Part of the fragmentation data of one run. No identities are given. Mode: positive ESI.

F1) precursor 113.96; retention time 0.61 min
strong (>30%): [90.95, 113.96]
medium (10-30%): [100.94]
weak (<10%): [90.00, 101.51, 103.52, 114.05, 114.09]

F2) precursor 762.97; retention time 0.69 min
strong (>30%): [602.01, 695.98, 721.96, 739.96]
medium (10-30%): [165.95, 455.98, 473.99, 478.00, 540.01, 622.04, 677.97, 722.95, 740.96, 742.00]

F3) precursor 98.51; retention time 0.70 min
strong (>30%): [87.00]
medium (10-30%): [78.00, 96.01, 98.51]
weak (<10%): [87.50, 89.51]

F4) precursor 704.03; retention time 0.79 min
strong (>30%): [644.01]
medium (10-30%): [602.03, 622.04]
weak (<10%): [84.08, 288.91, 337.10, 360.00, 391.05, 396.51, 398.03, 582.01, 643.93, 645.01, 661.67]

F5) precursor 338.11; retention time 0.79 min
strong (>30%): [168.99, 258.86, 338.11]
medium (10-30%): [201.86, 223.15, 263.87, 288.87, 289.45, 292.83, 295.20, 298.82, 314.83, 314.88]

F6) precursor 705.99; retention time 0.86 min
strong (>30%): [644.01, 705.98]
medium (10-30%): [84.08, 485.16, 555.69, 601.21, 602.02, 622.03, 645.04, 670.93]
weak (<10%): [186.99, 245.95, 456.00, 582.01]

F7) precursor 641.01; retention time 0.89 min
strong (>30%): [602.03, 641.00]
medium (10-30%): [541.98, 555.83, 582.02]
weak (<10%): [126.01, 204.84, 270.92, 308.86, 348.50, 455.98, 522.00, 545.00, 620.95]

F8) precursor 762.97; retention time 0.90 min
strong (>30%): [602.03, 721.94, 739.97]
medium (10-30%): [393.97, 540.00, 598.01, 622.03, 677.98, 680.00, 695.97, 701.95, 737.99, 740.97, 741.97]

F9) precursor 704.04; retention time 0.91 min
strong (>30%): [644.01]
medium (10-30%): [645.00]
weak (<10%): [166.96, 392.02, 406.72, 472.20, 477.91, 540.00, 562.01, 582.00, 603.02, 623.04, 685.97, 703.95]

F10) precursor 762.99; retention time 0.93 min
strong (>30%): [602.03, 677.96, 721.96, 739.96]
medium (10-30%): [123.99, 329.96, 475.99, 540.01, 603.02, 622.05, 695.96, 722.95, 723.98, 740.96]

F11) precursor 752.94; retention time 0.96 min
strong (>30%): [729.94, 731.93]
medium (10-30%): [129.05, 267.94, 520.00, 540.00, 541.01, 582.03, 602.02, 693.92, 709.92, 711.91, 713.93, 727.94]

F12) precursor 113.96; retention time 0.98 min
strong (>30%): [90.95, 113.96]
weak (<10%): [96.01, 100.94, 108.97]

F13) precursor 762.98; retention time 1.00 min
strong (>30%): [602.03, 677.97, 721.95, 739.96]
medium (10-30%): [331.95, 540.01, 622.02, 695.97, 696.98, 722.96, 740.97]
weak (<10%): [598.01, 705.99, 762.97]

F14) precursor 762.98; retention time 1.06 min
strong (>30%): [695.98, 721.95, 739.96, 740.97]
medium (10-30%): [311.94, 393.97, 602.02, 622.02, 644.00, 672.72, 722.97, 737.97, 741.98, 762.97]

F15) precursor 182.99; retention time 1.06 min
strong (>30%): [141.96, 159.97]
medium (10-30%): [97.97, 130.97, 142.96]
weak (<10%): [88.93, 89.94, 100.94, 112.95, 117.95, 131.97, 160.98, 177.98, 182.98]

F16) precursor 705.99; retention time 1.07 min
strong (>30%): [644.01, 705.97]
medium (10-30%): [602.03, 645.01]
weak (<10%): [279.47, 342.25, 416.55, 517.99, 518.08, 539.99, 582.02, 667.00, 685.98, 690.98]

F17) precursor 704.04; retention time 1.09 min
strong (>30%): [644.01]
medium (10-30%): [456.00, 582.02, 602.03, 622.04, 645.04]
weak (<10%): [86.09, 232.92, 371.97, 424.98, 484.81, 490.76, 603.02, 616.98]

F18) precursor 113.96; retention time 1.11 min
strong (>30%): [90.95, 113.96]
medium (10-30%): [100.94, 108.96]
weak (<10%): [98.01, 101.94, 113.93, 114.04, 114.09]

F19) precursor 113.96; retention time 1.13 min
strong (>30%): [90.95, 113.96]
medium (10-30%): [100.94]
weak (<10%): [92.95, 100.00, 104.01, 108.96, 114.09]

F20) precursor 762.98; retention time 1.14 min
strong (>30%): [602.02, 677.96, 721.95, 739.96]
medium (10-30%): [373.96, 455.99, 540.00, 622.02, 693.94, 695.97, 722.95, 740.95]
weak (<10%): [393.97, 477.99]

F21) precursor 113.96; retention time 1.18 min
strong (>30%): [90.95, 113.96]
medium (10-30%): [100.94]
weak (<10%): [83.06, 114.09]

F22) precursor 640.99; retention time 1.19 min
strong (>30%): [602.01, 641.00]
medium (10-30%): [165.94, 191.96, 254.92, 439.37, 562.02, 582.01, 603.01, 630.06]
weak (<10%): [273.81, 308.48, 313.22, 597.96]

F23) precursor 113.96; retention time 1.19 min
strong (>30%): [90.95, 113.96]
weak (<10%): [100.94, 101.51, 108.93, 108.95]

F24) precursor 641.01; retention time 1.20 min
strong (>30%): [602.03, 641.00]
medium (10-30%): [542.00, 637.98]
weak (<10%): [182.97, 263.96, 307.50, 415.98, 522.00, 539.99, 582.00, 603.02, 621.99, 639.45]

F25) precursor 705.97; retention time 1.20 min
strong (>30%): [644.01, 705.98]
medium (10-30%): [602.00, 705.93]
weak (<10%): [84.96, 178.98, 321.43, 413.04, 435.98, 603.04, 622.04, 641.01, 643.91, 645.00]

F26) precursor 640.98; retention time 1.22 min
strong (>30%): [602.03, 641.00]
medium (10-30%): [637.98]
weak (<10%): [126.98, 145.02, 308.49, 328.48, 329.95, 373.79, 393.96, 498.43, 505.72, 582.01, 604.53]

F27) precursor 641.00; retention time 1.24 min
strong (>30%): [641.00]
medium (10-30%): [602.02]
weak (<10%): [208.92, 214.99, 258.48, 290.01, 295.20, 472.08, 473.41, 489.76, 517.99, 603.03, 637.99, 641.11]

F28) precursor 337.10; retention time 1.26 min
strong (>30%): [337.10]
medium (10-30%): [318.28]
weak (<10%): [100.08, 146.95, 192.86, 234.88, 259.01, 274.86, 276.87, 295.80, 298.88, 313.20, 331.21, 337.34]

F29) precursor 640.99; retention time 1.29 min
strong (>30%): [602.02, 641.00]
weak (<10%): [185.95, 259.08, 290.93, 310.99, 311.95, 313.89, 328.92, 373.96, 517.99, 562.01, 599.97, 603.03]

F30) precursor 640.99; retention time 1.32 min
strong (>30%): [641.00]
medium (10-30%): [212.92, 267.93, 309.00, 349.32, 357.51, 402.72, 541.95, 577.96, 582.01, 602.02, 603.02, 604.02, 622.03]

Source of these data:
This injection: a blank or control run
